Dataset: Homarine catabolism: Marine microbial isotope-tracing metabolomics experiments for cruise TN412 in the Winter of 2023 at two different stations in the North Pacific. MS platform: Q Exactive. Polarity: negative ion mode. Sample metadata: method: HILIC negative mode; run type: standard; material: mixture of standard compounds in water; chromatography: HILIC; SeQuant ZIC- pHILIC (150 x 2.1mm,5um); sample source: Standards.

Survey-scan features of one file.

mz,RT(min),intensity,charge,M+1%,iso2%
188.954,20.12,5.0e4,-,-,-
198.955,20.14,6.1e4,-,-,-
101.060,20.15,1.1e5,-,-,-
168.077,20.15,4.1e4,-,-,-
167.057,20.17,4.3e4,-,-,-
61.004,20.19,7.8e4,-,-,-
85.003,20.19,4.5e4,-,-,-
296.898,20.19,4.2e4,-,-,-
218.068,20.19,4.1e4,-,-,-
134.960,20.19,3.5e4,-,-,-
147.055,20.20,4.5e4,-,-,-
96.019,20.20,3.6e4,-,-,-
118.004,20.23,5.0e4,-,-,-
141.066,20.23,3.8e4,-,-,-
115.050,20.25,4.9e4,-,-,-
173.977,20.25,3.6e4,-,-,-
107.037,20.26,5.5e4,-,-,-
225.089,20.26,5.5e4,-,-,-
185.046,20.26,3.8e4,-,-,-
61.001,20.28,1.6e5,-,-,-
263.912,20.28,4.7e4,-,-,-
255.100,20.28,3.6e4,-,-,-
124.014,20.31,3.6e4,-,-,-
61.027,20.33,7.8e4,-,-,-
137.054,20.33,5.3e4,-,-,-
129.055,20.33,4.5e4,-,-,-
84.044,20.33,3.9e4,-,-,-
117.020,20.34,5.2e4,-,-,-
122.071,20.36,4.6e4,-,-,-
123.038,20.36,4.3e4,-,-,-
149.035,20.37,4.9e4,-,-,-
115.050,20.39,3.8e4,-,-,-
61.998,20.40,1.1e5,-,-,-
121.059,20.40,5.6e4,-,-,-
217.073,20.40,5.1e4,-,-,-
135.038,20.40,4.6e4,-,-,-
132.039,20.40,4.4e4,-,-,-
155.045,20.40,3.9e4,-,-,-
96.976,20.40,3.9e4,-,-,-
203.057,20.45,4.5e4,-,-,-
88.003,20.45,3.6e4,-,-,-
214.933,20.47,5.4e4,-,-,-
124.039,20.47,3.9e4,-,-,-
174.974,20.47,3.6e4,-,-,-
177.041,20.48,6.1e4,-,-,-
94.040,20.48,5.9e4,-,-,-
207.088,20.48,3.9e4,-,-,-
283.637,20.48,3.7e4,-,-,-
76.987,20.50,3.1e5,-,-,-
214.081,20.50,1.0e5,-,-,-
96.019,20.50,3.7e4,-,-,-
95.979,20.51,4.9e4,-,-,-
179.941,20.53,3.7e4,-,-,-
212.017,20.53,3.6e4,-,-,-
261.913,20.54,5.8e4,-,-,-
226.073,20.54,5.3e4,-,-,-
128.034,20.54,4.5e4,-,-,-
92.013,20.54,4.4e4,-,-,-
94.992,20.56,1.1e5,-,-,-
118.004,20.56,5.3e4,-,-,-
249.970,20.56,4.4e4,-,-,-
185.046,20.56,4.4e4,-,-,-
148.062,20.56,4.1e4,-,-,-
61.004,20.59,5.8e4,-,-,-
139.937,20.59,3.6e4,-,-,-
112.998,20.62,4.7e4,-,-,-
214.080,20.64,1.1e5,-,-,-
117.019,20.65,9.7e4,-,-,-
190.918,20.65,3.8e4,-,-,-
104.024,20.67,9.3e4,-,-,-
172.051,20.67,6.0e4,-,-,-
115.029,20.67,5.9e4,-,-,-
155.035,20.67,5.4e4,-,-,-
211.073,20.67,4.4e4,-,-,-
164.065,20.67,4.0e4,-,-,-
230.105,20.67,3.7e4,-,-,-
130.040,20.68,4.4e5,-,-,-
135.944,20.68,4.2e5,-,-,-
118.040,20.68,3.6e5,-,-,-
133.051,20.68,3.4e5,-,-,-
146.035,20.68,1.7e5,-,-,-
173.082,20.68,1.1e5,-,-,-
216.089,20.68,9.8e4,-,-,-
110.024,20.68,6.8e4,-,-,-
101.034,20.68,6.7e4,-,-,-
203.093,20.68,6.4e4,-,-,-
124.014,20.68,4.2e4,-,-,-
85.003,20.68,4.1e4,-,-,-
168.077,20.68,3.9e4,-,-,-
182.056,20.68,3.6e4,-,-,-
135.055,20.70,1.3e5,-,-,-
210.078,20.70,8.3e4,-,-,-
128.034,20.70,4.6e4,-,-,-
153.030,20.70,3.7e4,-,-,-
173.977,20.70,3.7e4,-,-,-
214.081,20.71,1.1e5,-,-,-
97.003,20.71,6.5e4,-,-,-
162.030,20.73,5.5e4,-,-,-
124.040,20.73,3.9e4,-,-,-
61.036,20.74,6.1e4,-,-,-
99.055,20.74,4.1e4,-,-,-
263.912,20.76,5.4e4,-,-,-
94.040,20.78,6.4e4,-,-,-
151.039,20.79,3.8e4,-,-,-
158.035,20.81,8.5e4,-,-,-
107.037,20.81,7.3e4,-,-,-
61.027,20.81,5.8e4,-,-,-
155.035,20.81,5.3e4,-,-,-
203.057,20.81,5.2e4,-,-,-
219.088,20.81,4.8e4,-,-,-
217.073,20.81,4.7e4,-,-,-
199.073,20.81,3.9e4,-,-,-
123.038,20.84,5.2e4,-,-,-
155.045,20.84,5.0e4,-,-,-
182.056,20.84,4.6e4,-,-,-
138.019,20.84,4.6e4,-,-,-
157.011,20.84,4.2e4,-,-,-
243.100,20.84,3.9e4,-,-,-
212.236,20.85,4.7e4,-,-,-
61.001,20.88,3.1e5,-,-,-
61.036,20.88,8.7e4,-,-,-
96.044,20.88,3.9e4,-,-,-
108.044,20.92,3.6e4,-,-,-
272.924,20.93,6.3e4,-,-,-
147.055,20.93,4.3e4,-,-,-
135.038,20.95,3.7e4,-,-,-
184.937,20.98,8.3e4,-,-,-
84.044,20.98,5.6e4,-,-,-
71.013,20.98,5.3e4,-,-,-
137.054,20.98,5.2e4,-,-,-
243.100,20.98,4.5e4,-,-,-
168.077,20.98,4.4e4,-,-,-
164.065,20.98,4.4e4,-,-,-
132.039,20.98,4.3e4,-,-,-
190.062,20.98,4.2e4,-,-,-
215.093,20.98,4.1e4,-,-,-
207.088,20.98,3.6e4,-,-,-
141.066,20.98,3.6e4,-,-,-
85.039,20.99,4.8e4,-,-,-
61.017,21.02,2.7e5,-,-,-
241.084,21.02,4.7e4,-,-,-
128.034,21.02,4.0e4,-,-,-
93.028,21.02,3.9e4,-,-,-
61.027,21.04,8.7e4,-,-,-
211.912,21.04,6.5e4,-,-,-
186.933,21.06,4.8e4,-,-,-
96.019,21.06,4.2e4,-,-,-
137.940,21.09,2.0e5,-,-,-
112.050,21.09,3.6e4,-,-,-
109.941,21.10,9.7e4,-,-,-
249.970,21.10,5.1e4,-,-,-
61.115,21.13,1.5e5,-,-,-
129.055,21.13,5.3e4,-,-,-
115.050,21.13,4.7e4,-,-,-
174.974,21.13,3.6e4,-,-,-
76.987,21.15,3.0e5,-,-,-
73.016,21.15,9.4e4,-,-,-
199.073,21.15,5.5e4,-,-,-
112.998,21.15,5.3e4,-,-,-
116.034,21.15,4.9e4,-,-,-
207.953,21.15,4.9e4,-,-,-
98.966,21.15,4.7e4,-,-,-
155.045,21.15,4.4e4,-,-,-
185.046,21.15,4.3e4,-,-,-
78.918,21.15,4.2e4,-,-,-
95.024,21.16,4.5e5,-,-,-
124.050,21.16,3.5e5,-,-,-
107.043,21.16,2.9e5,-,-,-
94.003,21.16,1.2e5,-,-,-
203.093,21.16,6.1e4,-,-,-
168.041,21.16,5.9e4,-,-,-
148.062,21.16,5.0e4,-,-,-
192.077,21.16,4.8e4,-,-,-
103.029,21.16,4.5e4,-,-,-
118.004,21.16,4.4e4,-,-,-
144.019,21.16,3.8e4,-,-,-
104.024,21.18,1.1e5,-,-,-
95.979,21.18,5.0e4,-,-,-
141.066,21.18,3.6e4,-,-,-
214.081,21.20,1.1e5,-,-,-
61.037,21.20,5.0e4,-,-,-
112.003,21.20,4.2e4,-,-,-
132.039,21.24,3.8e4,-,-,-
61.027,21.26,6.8e4,-,-,-
238.948,21.26,3.9e4,-,-,-
61.036,21.27,7.9e4,-,-,-
219.088,21.27,4.0e4,-,-,-
241.923,21.27,3.7e4,-,-,-
111.936,21.29,5.1e4,-,-,-
88.003,21.29,3.6e4,-,-,-
124.050,21.31,3.5e5,-,-,-
230.105,21.31,6.1e4,-,-,-
167.057,21.31,5.0e4,-,-,-
85.003,21.31,4.9e4,-,-,-
125.071,21.31,4.6e4,-,-,-
203.057,21.31,4.5e4,-,-,-
190.061,21.31,4.3e4,-,-,-
122.071,21.31,4.0e4,-,-,-
241.084,21.31,3.8e4,-,-,-
123.038,21.31,3.7e4,-,-,-
166.952,21.38,4.6e4,-,-,-
211.912,21.40,5.7e4,-,-,-
212.239,21.40,3.7e4,-,-,-
61.017,21.41,4.5e5,-,-,-
148.062,21.46,5.7e4,-,-,-
107.037,21.46,5.7e4,-,-,-
168.077,21.46,4.4e4,-,-,-
225.089,21.51,3.7e4,-,-,-
214.080,21.55,1.2e5,-,-,-
263.912,21.55,5.3e4,-,-,-
194.905,21.58,3.6e4,-,-,-
108.044,21.60,3.7e4,-,-,-
124.050,21.62,2.9e5,-,-,-
76.003,21.62,1.2e5,-,-,-
61.010,21.62,3.7e4,-,-,-
116.927,21.63,3.5e5,-,-,-
226.073,21.63,3.8e4,-,-,-
111.019,21.65,2.2e5,-,-,-
210.078,21.65,8.3e4,-,-,-
61.027,21.65,7.5e4,-,-,-
217.073,21.65,5.9e4,-,-,-
119.035,21.65,4.8e4,-,-,-
89.023,21.65,4.7e4,-,-,-
93.028,21.65,4.6e4,-,-,-
108.027,21.65,4.5e4,-,-,-
190.061,21.65,4.3e4,-,-,-
112.050,21.65,4.1e4,-,-,-
61.017,21.66,3.9e5,-,-,-
220.083,21.66,4.1e4,-,-,-
82.040,21.68,4.2e5,-,-,-
61.115,21.68,1.6e5,-,-,-
85.003,21.68,5.1e4,-,-,-
174.974,21.68,4.2e4,-,-,-
211.073,21.68,4.1e4,-,-,-
190.918,21.68,3.6e4,-,-,-
61.001,21.69,3.8e5,-,-,-
135.038,21.72,3.7e4,-,-,-
76.987,21.74,2.5e5,-,-,-
61.017,21.74,2.1e5,-,-,-
188.954,21.74,4.9e4,-,-,-
109.003,21.74,4.6e4,-,-,-
255.100,21.74,3.7e4,-,-,-
61.017,21.76,4.0e5,-,-,-
232.084,21.77,4.6e4,-,-,-
137.071,21.77,4.5e4,-,-,-
249.970,21.77,4.2e4,-,-,-
189.041,21.77,3.9e4,-,-,-
118.004,21.80,5.1e4,-,-,-
157.011,21.80,4.3e4,-,-,-
166.952,21.80,4.1e4,-,-,-
153.030,21.80,3.9e4,-,-,-
243.100,21.80,3.7e4,-,-,-
117.020,21.82,5.6e4,-,-,-
84.044,21.82,4.5e4,-,-,-
78.918,21.82,3.5e4,-,-,-
130.040,21.83,4.0e5,-,-,-
124.050,21.83,3.3e5,-,-,-
230.105,21.83,5.3e4,-,-,-
229.084,21.83,4.7e4,-,-,-
214.933,21.85,4.4e4,-,-,-
138.019,21.86,4.8e4,-,-,-
61.036,21.90,8.4e4,-,-,-
124.050,21.94,2.5e5,-,-,-
61.017,21.96,2.7e5,-,-,-
271.901,21.96,3.8e4,-,-,-
146.024,21.96,3.7e4,-,-,-
134.960,21.96,3.7e4,-,-,-
214.081,21.99,1.1e5,-,-,-
61.016,22.02,4.5e5,-,-,-
61.005,22.02,5.7e4,-,-,-
98.966,22.04,5.0e4,-,-,-
94.040,22.05,7.5e4,-,-,-
178.073,22.05,4.1e4,-,-,-
164.065,22.05,3.7e4,-,-,-
93.028,22.07,4.2e4,-,-,-
136.014,22.07,3.7e4,-,-,-
211.912,22.08,5.6e4,-,-,-
61.017,22.11,3.3e5,-,-,-
119.048,22.11,3.9e4,-,-,-
123.038,22.13,4.3e4,-,-,-
124.050,22.15,2.9e5,-,-,-
148.062,22.16,4.3e4,-,-,-
243.100,22.16,3.6e4,-,-,-
168.077,22.16,3.6e4,-,-,-
95.024,22.18,4.4e5,-,-,-
111.055,22.18,2.5e5,-,-,-
111.019,22.18,2.2e5,-,-,-
117.020,22.18,5.5e4,-,-,-
138.066,22.19,2.2e5,-,-,-
200.057,22.19,6.4e4,-,-,-
141.066,22.19,5.2e4,-,-,-
199.073,22.19,5.0e4,-,-,-
217.072,22.19,5.0e4,-,-,-
69.016,22.19,4.9e4,-,-,-
156.040,22.19,4.3e4,-,-,-
207.088,22.19,4.3e4,-,-,-
226.896,22.19,4.2e4,-,-,-
139.061,22.19,3.8e4,-,-,-
172.062,22.21,1.4e5,-,-,-
138.019,22.21,5.9e4,-,-,-
218.068,22.21,4.3e4,-,-,-
261.913,22.21,4.0e4,-,-,-
83.032,22.21,4.0e4,-,-,-
241.923,22.21,3.8e4,-,-,-
111.936,22.21,3.6e4,-,-,-
157.011,22.22,4.2e4,-,-,-
125.071,22.22,3.8e4,-,-,-
132.039,22.25,3.8e4,-,-,-
220.084,22.28,5.3e4,-,-,-
122.071,22.28,5.2e4,-,-,-
92.013,22.28,4.7e4,-,-,-
115.050,22.28,4.4e4,-,-,-
230.105,22.28,3.9e4,-,-,-
124.050,22.30,3.0e5,-,-,-
219.088,22.32,4.6e4,-,-,-
61.001,22.33,3.4e5,-,-,-
122.024,22.33,3.9e4,-,-,-
184.937,22.35,6.9e4,-,-,-
124.050,22.36,3.1e5,-,-,-
116.024,22.36,2.0e5,-,-,-
96.044,22.36,4.6e4,-,-,-
220.944,22.36,4.3e4,-,-,-
112.003,22.36,4.0e4,-,-,-
206.068,22.36,4.0e4,-,-,-
99.055,22.36,3.6e4,-,-,-
61.115,22.38,1.5e5,-,-,-
241.084,22.38,6.2e4,-,-,-
61.005,22.38,5.1e4,-,-,-
118.004,22.41,4.2e4,-,-,-
148.062,22.41,4.2e4,-,-,-
161.082,22.42,7.7e4,-,-,-
61.027,22.42,7.3e4,-,-,-
117.091,22.42,5.4e4,-,-,-
158.071,22.42,5.1e4,-,-,-
166.952,22.42,4.9e4,-,-,-
121.003,22.42,4.2e4,-,-,-
215.093,22.42,4.1e4,-,-,-
189.041,22.42,4.0e4,-,-,-
244.084,22.42,3.8e4,-,-,-
81.045,22.44,4.2e5,-,-,-
82.040,22.44,4.0e5,-,-,-
107.060,22.44,4.2e4,-,-,-
176.065,22.44,4.0e4,-,-,-
249.970,22.44,3.9e4,-,-,-
238.948,22.44,3.8e4,-,-,-
220.083,22.46,3.6e4,-,-,-
242.105,22.47,4.5e4,-,-,-
164.065,22.47,4.1e4,-,-,-
61.001,22.49,3.7e5,-,-,-
78.918,22.49,5.6e4,-,-,-
156.040,22.49,4.8e4,-,-,-
261.913,22.49,4.6e4,-,-,-
144.019,22.49,3.7e4,-,-,-
94.040,22.50,4.1e4,-,-,-
61.115,22.52,1.7e5,-,-,-
61.036,22.52,7.0e4,-,-,-
98.966,22.52,4.0e4,-,-,-
241.923,22.52,3.6e4,-,-,-
95.979,22.53,4.3e4,-,-,-
124.050,22.55,3.0e5,-,-,-
107.043,22.55,2.7e5,-,-,-
255.100,22.55,3.9e4,-,-,-
61.017,22.56,2.4e5,-,-,-
225.089,22.56,5.3e4,-,-,-
93.028,22.56,4.2e4,-,-,-
121.059,22.60,5.0e4,-,-,-
218.068,22.60,4.9e4,-,-,-
226.073,22.60,4.3e4,-,-,-
180.957,22.60,4.1e4,-,-,-
243.100,22.60,4.1e4,-,-,-
146.046,22.60,4.0e4,-,-,-
217.073,22.60,3.9e4,-,-,-
130.040,22.61,3.6e5,-,-,-
93.019,22.61,3.7e4,-,-,-
137.071,22.61,3.6e4,-,-,-
212.132,22.63,3.6e4,-,-,-
61.115,22.64,1.4e5,-,-,-
112.014,22.64,3.9e4,-,-,-
61.017,22.66,4.3e5,-,-,-
124.051,22.66,2.9e5,-,-,-
196.062,22.66,5.7e4,-,-,-
230.104,22.66,4.6e4,-,-,-
61.027,22.69,6.7e4,-,-,-
96.019,22.69,4.6e4,-,-,-
264.911,22.69,4.2e4,-,-,-
157.011,22.72,4.2e4,-,-,-
228.927,22.75,4.4e4,-,-,-
193.973,22.75,3.7e4,-,-,-
311.897,22.81,4.4e4,-,-,-
261.913,22.83,4.3e4,-,-,-
149.082,22.84,3.7e4,-,-,-
108.019,22.87,3.8e5,-,-,-
174.078,22.87,7.4e4,-,-,-
156.908,22.87,3.6e4,-,-,-
146.054,22.89,5.7e4,-,-,-
180.957,22.89,5.4e4,-,-,-
172.070,22.89,3.8e4,-,-,-
61.017,22.91,4.5e5,-,-,-
212.236,22.91,5.5e4,-,-,-
61.001,22.92,3.3e5,-,-,-
